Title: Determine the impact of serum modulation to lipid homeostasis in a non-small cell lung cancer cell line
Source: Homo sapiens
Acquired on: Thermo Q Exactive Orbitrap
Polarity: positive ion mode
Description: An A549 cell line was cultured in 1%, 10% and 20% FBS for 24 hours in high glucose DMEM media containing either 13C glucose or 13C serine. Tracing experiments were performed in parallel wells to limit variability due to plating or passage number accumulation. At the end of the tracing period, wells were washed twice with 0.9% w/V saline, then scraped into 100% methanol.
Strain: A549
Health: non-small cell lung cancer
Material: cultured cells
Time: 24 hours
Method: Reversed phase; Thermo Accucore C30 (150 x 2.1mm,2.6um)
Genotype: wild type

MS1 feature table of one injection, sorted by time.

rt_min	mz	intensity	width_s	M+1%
23.68	958.781	3.6e5	8	60
23.69	1005.848	2.7e5	24	-
23.69	955.772	1.6e5	8	-
23.69	552.273	1.1e5	20	-
23.70	1165.823	2.2e5	7	161
23.70	903.740	1.2e5	9	-
23.71	1168.821	1.8e5	6	-
23.72	939.851	1.1e6	8	56
23.72	932.766	3.8e5	8	63
23.72	1168.323	2.9e5	6	29
23.72	929.756	2.5e5	8	-
23.72	945.870	1.7e5	8	69
23.72	938.785	1.3e5	5	-
23.72	940.791	1.3e5	7	-
23.72	714.602	1.3e5	5	-
23.73	931.824	1.0e6	7	64
23.73	898.785	8.7e5	10	-
23.73	481.157	1.2e5	218	-
23.73	944.805	1.2e5	6	64
23.74	965.826	3.3e5	8	66
23.74	872.769	2.5e5	7	70
23.74	918.852	2.0e5	8	-
23.74	906.750	1.8e5	9	63
23.74	948.740	1.2e5	8	69
23.75	913.835	7.2e5	7	57
23.75	883.753	3.3e5	14	-
23.75	916.845	2.5e5	7	-
23.75	956.805	1.7e5	5	64
23.75	944.867	1.7e5	6	-
23.75	949.884	1.3e5	6	-
23.76	907.815	6.4e5	8	73
23.76	919.855	3.2e5	7	62
23.76	923.868	2.3e5	6	-
23.76	894.851	1.8e5	16	-
23.77	909.822	8.0e5	9	65
23.77	917.848	3.8e5	7	-
23.77	578.511	2.4e5	9	-
23.77	579.514	1.6e5	18	-
23.77	606.544	1.4e5	8	-
23.77	898.724	1.4e5	14	-
23.77	962.817	1.3e5	6	-
23.77	898.864	1.3e5	17	-
23.78	882.750	5.8e5	13	-
23.78	891.841	5.5e5	17	-
23.78	915.842	5.1e5	7	-
23.78	890.838	4.6e5	16	-
23.78	862.755	3.3e5	9	70
23.78	879.741	2.6e5	17	65
23.78	884.756	2.4e5	15	57
23.78	925.873	1.2e5	6	-
23.78	949.844	1.2e5	7	-
23.79	869.839	1.1e6	12	62
23.79	850.776	1.0e6	11	-
23.79	856.735	6.6e5	10	58
23.79	868.775	3.6e5	9	44
23.79	893.848	3.3e5	15	-
23.79	854.728	2.2e5	12	59
23.80	860.749	2.1e5	8	84
23.80	879.871	1.8e5	11	-
23.80	947.838	1.1e5	6	-
23.82	866.829	1.0e6	12	-
23.82	939.811	6.5e5	7	57
23.82	875.859	5.3e5	12	50
23.82	864.761	4.1e5	11	58
23.82	853.725	3.7e5	12	-
23.82	870.781	1.9e5	12	59
23.82	899.868	1.7e5	17	61
23.82	845.770	1.3e5	7	-
23.83	871.846	1.0e6	12	53
23.83	976.831	9.2e5	7	75
23.83	830.720	3.0e5	9	61
23.83	838.747	2.8e5	9	62
23.83	842.759	2.8e5	8	62
23.83	852.853	2.6e5	9	-
23.83	936.801	2.4e5	6	68
23.83	552.497	2.1e5	9	49
23.83	846.773	2.0e5	10	63
23.83	872.708	1.9e5	10	-
23.83	993.887	1.5e5	11	-
23.83	988.871	1.4e5	7	-
23.83	835.737	1.3e5	7	-
23.84	827.710	2.3e5	9	56
23.84	989.874	2.2e5	9	62
23.84	857.869	2.2e5	9	-
23.84	881.879	1.3e5	10	-
23.85	853.856	3.7e5	9	48
23.85	836.739	2.4e5	9	-
23.85	915.810	2.1e5	11	65
23.85	942.825	1.6e5	13	92
23.85	834.733	1.5e5	8	-
23.85	880.774	1.3e5	5	-
23.85	901.874	1.2e5	17	-
23.85	1059.886	1.1e5	5	-
23.85	849.844	8.8e5	9	43
23.85	983.854	7.2e5	8	41
23.85	844.766	2.4e5	9	-
23.85	580.528	1.8e5	10	-
23.85	984.797	1.4e5	7	88
23.86	900.800	1.0e6	19	-
23.86	811.788	6.6e5	6	55
23.86	819.815	6.4e5	6	55
23.86	807.775	5.7e5	7	62
23.86	827.841	2.5e5	6	47
23.86	913.796	2.2e5	6	57
23.86	987.867	1.8e5	12	-
23.86	896.858	1.5e5	16	-
23.86	538.145	1.3e5	854	-
23.86	912.800	1.1e5	7	-
23.87	965.865	1.0e6	7	63
23.87	959.845	8.8e5	7	71
23.87	805.768	4.3e5	6	76
23.87	823.828	4.3e5	6	47
23.87	799.748	4.2e5	7	59
23.87	1202.833	2.6e5	6	204
23.87	971.886	2.4e5	7	-
23.87	897.862	2.1e5	17	-
23.87	960.788	2.0e5	9	62
23.87	1006.859	1.7e5	12	-
23.87	973.891	1.3e5	5	-
23.87	523.471	1.2e5	4	-
23.87	905.757	1.1e5	19	-
23.88	815.802	6.4e5	6	61
23.88	892.845	2.8e5	17	-
23.88	803.761	2.6e5	6	77
23.88	801.693	2.4e5	9	57
23.88	1002.844	1.6e5	15	-
23.88	955.772	1.6e5	7	72
23.89	883.815	9.0e5	16	74
23.89	906.818	3.9e5	37	-
23.89	802.758	1.6e5	5	-
23.89	831.856	1.5e5	5	-
23.90	943.864	4.1e5	6	65
23.90	895.855	2.6e5	16	-
23.91	947.877	3.4e5	6	49
23.91	908.766	1.9e5	20	67
23.91	892.783	1.3e5	18	67
23.91	329.210	1.1e5	37	-
23.92	889.835	9.9e5	16	-
23.92	882.811	6.1e5	16	-
23.92	1007.864	2.5e5	12	53
23.92	900.871	1.1e5	4	-
23.93	941.857	5.6e5	7	64
23.93	951.889	1.5e5	6	-
23.93	890.777	1.4e5	18	-
24.03	967.842	1.4e5	11	71
24.05	1239.842	2.0e5	8	199
24.05	918.861	1.2e5	11	-
24.06	1240.841	4.3e5	6	127
24.06	969.849	1.5e5	11	-
24.07	914.761	2.4e5	6	62
24.08	898.788	1.1e6	6	62
24.09	594.550	1.9e5	6	46
24.10	979.842	1.0e6	9	67
24.11	977.835	3.6e5	9	-
24.11	889.804	2.6e5	11	54
24.12	891.811	1.0e6	10	59
24.13	869.809	2.7e5	6	-
24.14	888.801	3.9e5	10	-
24.14	870.751	1.8e5	8	57
24.14	896.766	1.6e5	9	-
24.14	881.849	1.3e5	9	-
24.14	1033.879	1.1e5	13	-
24.15	957.844	1.2e6	8	-
24.15	862.785	8.8e5	8	55
24.15	877.835	4.5e5	8	48
24.15	871.815	4.4e5	8	77
24.15	1009.871	1.3e5	20	-
24.15	873.822	5.6e5	9	68
24.15	862.730	5.4e5	6	58
24.15	870.811	2.9e5	7	-
24.15	556.534	2.4e5	10	41
24.15	394.196	1.2e5	31	-
24.15	1003.849	1.1e5	6	87
24.16	840.795	6.6e5	6	-
24.16	568.533	5.8e5	7	40
24.16	852.822	1.6e5	9	-
24.16	968.814	1.2e5	7	68
24.17	959.847	9.4e5	8	75
24.17	967.873	8.7e5	7	44
24.17	958.846	7.3e5	8	-
24.17	857.840	1.5e5	8	71
24.17	975.758	1.3e5	5	-
24.17	975.899	1.3e5	5	-
24.17	880.845	1.3e5	9	-
24.17	1314.312	1.2e5	21	-
24.17	940.774	1.2e5	5	-
24.17	974.754	1.2e5	6	-
24.18	1276.352	2.3e5	12	177
24.18	955.773	1.7e5	7	74
24.18	966.809	1.4e5	6	-
24.18	962.801	1.2e5	9	-
24.19	926.816	1.0e6	9	-
24.19	839.780	7.1e5	8	-
24.19	836.770	5.5e5	9	56
24.19	958.781	4.3e5	8	65
24.19	851.819	3.3e5	9	-
24.19	971.887	2.5e5	6	52
24.19	853.826	2.4e5	8	64
24.19	918.837	1.7e5	9	-
24.19	936.787	1.4e5	8	-
24.20	924.802	9.9e5	8	65
24.20	847.806	4.5e5	6	62
24.20	845.798	3.3e5	7	82
24.20	934.781	2.2e5	9	-
24.20	914.817	1.2e5	19	-
24.20	604.348	1.1e5	34	-
24.21	933.834	9.0e5	7	77
24.21	947.878	5.2e5	6	64
24.21	859.846	1.4e5	9	-
24.22	912.841	3.4e5	18	-
24.22	932.767	1.8e5	7	72
24.22	944.809	1.4e5	6	-
24.22	899.837	1.3e5	19	-
24.23	941.861	9.3e5	7	52
24.23	951.890	2.7e5	6	55
24.23	840.783	1.7e5	6	-
24.24	945.872	5.0e5	6	56
24.24	915.851	4.7e5	8	50
24.24	914.848	3.2e5	11	-
24.25	810.754	1.1e6	8	51
24.25	923.879	1.5e5	8	63
24.25	813.764	1.4e5	8	-
24.25	815.711	1.4e5	6	-
24.25	903.852	1.3e5	16	-
24.25	901.844	1.3e5	17	-
24.25	906.792	1.2e5	3	-
24.26	888.746	4.4e5	6	57
24.26	594.550	3.8e5	7	40
24.26	896.853	1.6e5	6	-
24.27	866.810	4.9e5	4	-
24.30	716.618	3.7e5	8	47
24.31	721.575	1.3e5	10	-
24.35	1314.362	3.5e5	8	149
24.35	1317.860	1.3e5	8	-
24.38	1313.861	2.4e5	8	-
24.38	943.841	1.9e5	20	56
24.38	551.483	1.2e5	39	-
24.39	1317.360	2.0e5	8	31
24.41	945.848	1.5e5	18	56
24.42	927.859	1.2e5	6	-
24.44	934.782	1.3e5	8	-
24.44	931.771	1.2e5	6	-
24.45	910.781	1.0e6	7	62
24.45	926.755	2.3e5	7	67
24.46	952.831	9.0e5	8	-
24.46	926.816	8.5e5	9	74
24.46	907.772	4.5e5	9	72
24.46	971.894	2.2e5	9	-
24.46	917.827	2.2e5	15	71
24.46	923.746	1.2e5	5	-
24.46	922.820	1.2e5	7	-
24.46	583.566	1.2e5	38	-
24.46	970.891	2.2e5	7	-
24.46	920.813	1.5e5	8	-
24.46	961.800	1.2e5	7	93
24.47	911.845	1.1e6	14	79
24.47	967.881	5.6e5	7	54
24.47	964.871	3.6e5	10	-
24.47	923.885	3.0e5	15	68
24.47	927.899	2.1e5	14	-
24.47	1005.866	1.8e5	15	-
24.47	371.162	1.2e5	208	-
24.48	919.872	8.4e5	16	51
24.48	890.786	5.1e5	9	-
24.48	603.534	2.4e5	8	45
24.48	638.626	1.8e5	688	-
24.48	973.902	1.6e5	6	-
24.48	997.910	1.6e5	18	58
24.48	975.909	1.6e5	4	-
24.48	791.591	1.2e5	172	-
24.48	972.897	1.2e5	6	-
24.49	914.791	1.6e5	8	-
24.49	918.805	1.3e5	7	-
24.49	916.799	1.3e5	8	-
24.49	694.688	1.1e5	42	-
24.50	894.798	7.6e5	9	58
24.50	892.793	6.7e5	8	74
24.50	606.544	5.8e5	9	49
24.50	949.891	1.7e5	7	-
24.50	928.902	1.4e5	8	-
24.50	778.229	1.2e5	14	-
24.50	640.659	1.2e5	11	-
24.51	903.890	1.1e6	8	50
24.51	881.757	7.5e5	8	64
24.51	1352.868	7.4e5	6	89
24.51	1351.369	6.9e5	7	110
24.51	941.866	5.6e5	9	61
24.51	907.902	4.2e5	8	48
24.51	935.849	4.1e5	13	86
24.51	898.811	4.1e5	9	54
24.51	900.739	3.7e5	8	57
24.51	1007.872	3.5e5	14	79
24.51	586.307	3.1e5	970	-
24.51	790.588	2.9e5	27	-
24.51	945.879	2.7e5	7	63
24.51	572.326	2.2e5	764	-
24.51	367.269	1.4e5	344	-
24.51	1100.273	1.1e5	42	-
24.51	483.459	1.1e5	104	-
24.52	628.194	5.9e5	965	-
24.52	937.852	5.8e5	8	66
24.52	442.337	5.3e5	982	-
24.52	1009.879	4.8e5	15	61
24.52	888.779	3.6e5	8	89
24.52	1004.862	2.4e5	14	-
24.52	525.274	2.2e5	983	-
24.52	324.201	2.1e5	933	-
24.52	897.728	2.0e5	9	64
24.52	848.629	1.9e5	19	-
24.52	911.917	1.6e5	7	-
24.52	850.250	1.5e5	20	-
24.52	906.759	1.4e5	7	-
24.52	924.268	1.4e5	20	-
24.52	888.443	1.2e5	64	-
24.52	537.165	1.1e5	113	-
24.53	577.517	3.9e5	8	37
24.53	702.213	3.6e5	945	-
24.53	582.535	2.4e5	7	-
24.53	856.745	2.4e5	8	-
24.53	587.551	1.9e5	7	-
24.53	1013.891	1.6e5	13	-
24.53	704.210	1.6e5	27	-
24.53	764.571	1.5e5	10	-
24.53	923.854	1.3e5	5	-
24.53	920.844	1.3e5	6	-
24.53	556.441	1.2e5	51	-
24.53	763.414	1.2e5	6	-
24.53	913.922	1.2e5	5	-
24.54	1352.368	8.6e5	7	-
24.54	580.528	7.5e5	6	43
24.54	515.289	5.1e5	981	-
24.54	588.555	3.8e5	7	46
24.54	865.776	3.4e5	7	-
24.54	873.802	3.1e5	7	-
24.54	730.582	2.9e5	7	41
24.54	592.568	2.5e5	7	-
24.54	776.231	2.5e5	24	62
24.54	586.549	2.3e5	6	-
24.54	1350.371	2.1e5	13	162
24.54	594.572	1.7e5	20	-
24.54	344.224	1.6e5	18	-
24.54	645.665	1.6e5	30	-
24.54	950.894	1.4e5	5	-
24.54	969.854	1.4e5	6	-
24.54	584.541	1.3e5	6	-
24.54	413.120	1.2e5	13	-
24.55	911.815	5.0e5	7	64
24.55	629.194	3.0e5	906	-
24.55	590.561	2.7e5	8	-
24.55	591.565	1.8e5	7	-
24.55	874.724	1.7e5	7	-
24.55	891.920	1.3e5	5	-
24.56	881.888	1.0e6	7	49
24.56	928.828	6.6e5	14	-
24.56	866.778	6.6e5	7	66
24.56	908.805	5.8e5	7	71
24.56	855.741	4.3e5	7	-
24.56	874.805	4.3e5	7	59
24.56	889.914	2.0e5	6	-
24.56	399.250	1.3e5	602	-
24.56	967.842	1.3e5	4	-
24.56	698.358	1.3e5	26	-
24.56	551.521	1.2e5	594	-
24.56	944.844	1.2e5	7	-
24.57	858.751	6.2e5	8	71
24.57	885.901	4.8e5	8	45
24.57	864.771	4.1e5	9	-
24.57	862.766	3.1e5	7	81
24.57	384.295	2.6e5	912	-
24.57	733.549	1.6e5	67	-
24.57	936.792	1.3e5	12	-
24.57	588.315	1.2e5	17	-
24.57	287.200	1.1e5	3	-
24.58	880.884	7.5e5	8	-
24.58	870.790	6.7e5	7	52
24.58	716.617	4.9e5	7	56
24.58	382.279	2.1e5	978	-
24.58	703.213	2.0e5	703	-
24.58	829.803	1.9e5	4	-
24.58	666.657	1.5e5	98	-
24.58	566.553	1.3e5	5	-
24.59	933.848	9.7e5	9	54
24.59	984.866	6.9e5	9	79
24.59	989.883	3.4e5	17	67
24.59	554.513	1.8e5	8	-
24.59	564.547	1.2e5	6	-
24.60	982.860	6.3e5	10	-
24.60	978.847	5.3e5	10	-
24.60	993.896	3.9e5	16	54
24.60	861.892	3.0e5	7	47
24.61	833.800	1.1e6	7	74
24.61	848.790	1.4e5	5	-
24.61	840.762	1.4e5	6	76
24.62	983.864	1.1e6	9	-
24.62	857.880	6.1e5	7	45
24.62	832.796	5.2e5	7	-
24.62	551.503	2.7e5	9	-
24.62	897.840	2.0e5	7	-
24.62	562.540	1.3e5	9	-
24.63	853.866	9.7e5	6	56
